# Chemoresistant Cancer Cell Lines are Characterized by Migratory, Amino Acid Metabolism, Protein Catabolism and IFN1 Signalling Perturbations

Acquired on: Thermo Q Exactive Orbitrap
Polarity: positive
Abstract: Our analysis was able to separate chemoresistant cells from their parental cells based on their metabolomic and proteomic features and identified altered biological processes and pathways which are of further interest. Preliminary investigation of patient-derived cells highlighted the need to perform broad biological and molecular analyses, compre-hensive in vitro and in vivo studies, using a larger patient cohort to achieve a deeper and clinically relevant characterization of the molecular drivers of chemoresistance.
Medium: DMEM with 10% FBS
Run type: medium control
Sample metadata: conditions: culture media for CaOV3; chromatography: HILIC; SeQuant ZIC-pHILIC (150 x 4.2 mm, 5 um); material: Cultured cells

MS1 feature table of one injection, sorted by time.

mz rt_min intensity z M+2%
330.931 7.56 7.1e5 - -
146.968 7.57 2.0e6 - -
233.891 7.57 1.0e6 - -
121.040 7.59 1.5e6 - -
120.056 7.59 9.6e5 - -
120.045 7.60 6.7e5 - -
175.119 7.62 7.3e5 - -
398.174 7.62 6.8e5 - -
144.963 7.63 3.3e6 - -
146.960 7.63 1.5e6 - -
220.107 7.63 7.4e5 - -
233.876 7.63 7.3e5 - -
145.031 7.66 1.0e6 - -
331.254 7.66 9.2e5 - -
170.142 7.66 8.7e5 - -
147.004 7.66 7.2e5 - -
335.106 7.66 7.0e5 - -
134.081 7.68 2.4e6 - -
170.057 7.68 1.7e6 - -
212.897 7.68 1.6e6 - -
346.145 7.68 1.3e6 - -
170.022 7.68 1.1e6 - -
145.008 7.68 9.7e5 - -
353.093 7.68 8.4e5 - -
170.096 7.69 3.4e6 - -
170.094 7.69 2.7e6 - -
365.958 7.69 1.6e6 - -
232.118 7.69 9.0e5 - -
454.892 7.69 8.8e5 - -
196.077 7.71 3.2e6 - -
450.895 7.71 2.2e6 - -
106.086 7.71 1.2e6 - -
275.028 7.72 2.5e6 - -
452.894 7.72 2.3e6 - -
396.249 7.72 1.7e6 - -
637.385 7.72 1.5e6 - -
124.076 7.72 1.4e6 - -
244.263 7.72 1.1e6 - -
788.614 7.72 9.7e5 - -
397.177 7.72 8.0e5 - -
348.144 7.74 1.1e6 - -
220.129 7.74 7.4e5 - -
241.121 7.74 7.2e5 - -
226.129 7.75 1.4e6 - -
170.138 7.75 1.0e6 - -
274.055 7.77 3.7e6 - -
209.102 7.77 2.9e6 - -
170.054 7.77 1.6e6 - -
273.059 7.77 1.2e6 - -
195.082 7.77 9.4e5 - -
170.101 7.78 2.3e6 - -
617.406 7.78 1.5e6 - -
638.388 7.78 9.4e5 - -
271.119 7.78 9.3e5 - -
340.739 7.78 7.9e5 - -
274.033 7.78 7.5e5 - -
138.055 7.78 7.1e5 - -
124.039 7.80 1.3e6 - -
227.187 7.80 8.1e5 - -
286.103 7.80 7.9e5 - -
197.067 7.81 1.5e6 - -
176.092 7.81 1.3e6 - -
146.060 7.81 1.0e6 - -
151.097 7.81 8.6e5 - -
204.087 7.81 8.6e5 - -
113.035 7.81 7.5e5 - -
217.034 7.81 6.7e5 - -
242.792 7.81 6.7e5 - -
145.001 7.83 2.4e6 - -
91.054 7.83 8.8e5 - -
147.026 7.83 7.1e5 - -
377.145 7.84 1.5e6 - -
218.046 7.84 1.1e6 - -
186.076 7.84 7.9e5 - -
353.093 7.86 8.3e5 - -
210.043 7.87 1.8e6 - -
548.174 7.87 1.4e6 - -
198.060 7.87 9.9e5 - -
114.091 7.87 8.0e5 - -
240.794 7.87 6.9e5 - -
102.055 7.89 2.4e6 - -
256.300 7.89 1.4e6 - -
207.076 7.89 9.6e5 - -
303.968 7.89 6.6e5 - -
233.158 7.91 1.6e6 - -
523.223 7.92 8.1e5 - -
102.055 7.94 2.5e6 - -
190.108 7.94 1.9e6 - -
144.935 7.94 1.4e6 - -
330.124 7.94 1.1e6 - -
374.237 7.94 1.1e6 - -
356.116 7.95 9.1e5 - -
398.174 7.97 8.8e5 - -
250.051 7.97 7.2e5 - -
165.058 7.97 6.7e5 - -
158.081 7.98 1.7e6 - -
413.289 7.98 1.0e6 - -
188.092 8.00 8.0e5 - -
222.123 8.01 9.3e5 - -
146.935 8.03 6.7e5 - -
